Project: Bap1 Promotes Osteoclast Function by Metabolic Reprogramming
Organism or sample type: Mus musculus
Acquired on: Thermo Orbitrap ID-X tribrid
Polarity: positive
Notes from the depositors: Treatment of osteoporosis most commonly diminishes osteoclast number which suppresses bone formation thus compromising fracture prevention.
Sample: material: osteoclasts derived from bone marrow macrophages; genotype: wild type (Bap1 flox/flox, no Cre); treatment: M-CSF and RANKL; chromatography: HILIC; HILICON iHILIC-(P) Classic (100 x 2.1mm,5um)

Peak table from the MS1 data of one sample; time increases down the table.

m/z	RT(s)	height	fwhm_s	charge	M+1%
126.055	396	1.8e4	23	-	-
338.182	396	1.7e4	9	-	-
338.342	396	1.4e4	9	-	-
191.104	396	1.3e4	93	-	-
554.292	396	1.2e4	9	-	-
227.114	398	5.8e4	11	-	-
360.150	398	4.0e4	11	-	-
377.203	398	3.4e4	11	-	-
389.112	398	2.2e4	14	-	-
159.076	398	2.1e4	11	-	-
176.103	399	2.8e4	11	-	-
130.159	399	2.5e4	125	-	-
196.961	399	2.5e4	7	-	-
392.915	399	2.4e4	9	-	-
514.837	399	2.0e4	11	-	-
414.884	399	1.9e4	9	-	-
358.208	399	1.7e4	23	-	-
400.901	399	1.4e4	7	-	-
141.113	399	1.2e4	7	-	-
531.864	399	1.2e4	7	-	-
605.896	399	1.0e4	7	-	-
310.176	399	8.6e3	7	-	-
176.961	399	7.4e3	11	-	-
146.980	401	1.4e5	41	-	-
416.860	401	1.2e5	12	-	-
489.115	401	1.1e5	9	1	20
91.029	401	7.0e4	188	-	-
336.894	401	6.5e4	14	-	-
116.011	401	3.6e4	9	-	-
577.748	401	3.3e4	11	2	61
433.887	401	3.1e4	11	-	-
475.262	401	3.0e4	16	-	-
276.167	401	2.7e4	11	-	-
498.298	401	1.8e4	7	2	60
311.965	401	1.8e4	9	-	-
294.938	401	1.8e4	7	-	-
507.918	401	1.8e4	7	-	-
232.129	401	1.7e4	12	-	-
702.850	401	1.6e4	9	-	-
438.842	401	1.5e4	12	-	-
